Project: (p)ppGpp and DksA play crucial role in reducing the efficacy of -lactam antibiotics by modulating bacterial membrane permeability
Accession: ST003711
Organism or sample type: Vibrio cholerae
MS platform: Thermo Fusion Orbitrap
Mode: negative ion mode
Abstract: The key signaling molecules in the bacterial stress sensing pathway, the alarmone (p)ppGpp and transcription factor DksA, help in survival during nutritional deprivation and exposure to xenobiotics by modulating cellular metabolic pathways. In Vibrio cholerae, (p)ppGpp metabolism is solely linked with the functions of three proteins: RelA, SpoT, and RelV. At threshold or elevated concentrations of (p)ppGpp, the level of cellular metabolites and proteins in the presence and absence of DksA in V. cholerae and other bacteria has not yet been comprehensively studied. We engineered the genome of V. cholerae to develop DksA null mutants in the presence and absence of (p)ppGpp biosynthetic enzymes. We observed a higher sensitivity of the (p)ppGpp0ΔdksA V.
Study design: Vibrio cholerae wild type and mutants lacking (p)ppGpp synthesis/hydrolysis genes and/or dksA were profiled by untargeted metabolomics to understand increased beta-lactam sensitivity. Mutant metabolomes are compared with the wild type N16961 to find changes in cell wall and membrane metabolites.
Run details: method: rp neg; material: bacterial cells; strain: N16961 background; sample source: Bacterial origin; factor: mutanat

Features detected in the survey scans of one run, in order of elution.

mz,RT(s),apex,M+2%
167.8366,223,9.1e3,-
365.8838,223,8.2e3,-
223.8396,223,8.0e3,-
208.9366,223,6.7e3,-
217.8501,223,5.9e3,-
374.9069,223,4.5e3,-
188.8613,223,3.7e3,-
204.9246,223,3.4e3,-
228.9048,223,3.4e3,-
155.0712,223,3.3e3,-
281.8539,223,3.3e3,-
479.8689,223,3.2e3,-
475.8374,223,3.0e3,-
116.0351,224,3.3e4,-
259.1301,224,1.5e4,-
375.8781,224,1.5e4,-
230.0671,224,1.5e4,-
163.0400,224,1.2e4,-
376.0666,224,7.9e3,-
114.9896,224,5.4e3,-
263.9556,224,4.4e3,-
257.9191,224,3.9e3,-
226.9949,224,3.8e3,-
276.9239,224,2.9e3,-
111.0198,226,3.3e4,-
213.0381,226,2.4e4,-
387.1888,226,2.0e4,-
185.8656,226,7.3e3,-
297.9008,226,6.4e3,-
464.0982,226,5.1e3,-
216.9372,226,4.0e3,-
123.0198,226,3.2e3,-
121.9044,226,3.2e3,-
222.8423,226,2.9e3,-
662.2168,228,1.2e4,-
238.1086,228,7.8e3,-
177.0404,228,5.6e3,-
546.6087,228,5.4e3,-
250.1451,228,4.1e3,-
233.9469,228,3.9e3,-
112.0402,228,3.0e3,-
112.9991,230,1.8e4,-
551.0825,230,1.3e4,-
469.9133,230,4.0e3,-
264.9346,230,3.9e3,-
156.8947,230,2.8e3,-
324.8809,231,6.7e3,-
178.0873,231,6.2e3,-
134.9878,231,5.6e3,-
85.0293,231,3.3e3,-
232.0439,233,3.1e4,-
467.0824,233,6.2e3,-
172.0978,233,3.4e3,-
593.1563,235,2.4e4,-
217.1194,235,2.2e4,-
325.0323,235,1.9e4,-
385.1078,235,6.8e3,-
135.0311,235,6.8e3,-
90.9526,235,3.2e3,-
376.0666,237,2.6e4,-
90.9925,237,1.3e4,-
878.1758,237,1.2e4,-
593.6579,237,7.2e3,-
94.9948,238,4.3e3,-
226.9003,238,3.1e3,-
575.5997,240,2.8e4,-
614.6522,240,8.6e3,-
630.1172,240,7.4e3,-
186.8976,240,3.1e3,-
257.9549,240,3.0e3,-
200.0565,242,1.2e4,-
309.8566,242,4.6e3,-
357.8729,242,4.4e3,-
148.9389,242,3.8e3,-
456.8788,242,3.7e3,-
222.9502,242,3.4e3,-
159.0073,242,3.2e3,-
142.9749,242,3.1e3,-
159.8937,242,2.9e3,-
150.9467,242,2.8e3,-
111.0198,244,3.3e4,-
360.1415,244,2.6e4,-
332.1465,244,1.5e4,-
467.0912,244,1.5e4,-
478.1140,244,1.4e4,-
144.9432,244,4.5e3,-
462.8791,244,4.0e3,-
324.9427,244,3.7e3,-
234.8557,244,3.2e3,-
160.8925,244,2.8e3,-
466.0871,246,2.5e4,-
202.0722,246,1.9e4,-
91.0145,246,1.5e4,-
91.2348,246,4.8e3,-
263.8558,246,4.3e3,-
281.8538,246,4.2e3,-
282.9410,246,3.0e3,-
528.8430,246,2.3e3,-
589.1467,247,1.6e4,-
662.2169,247,9.1e3,-
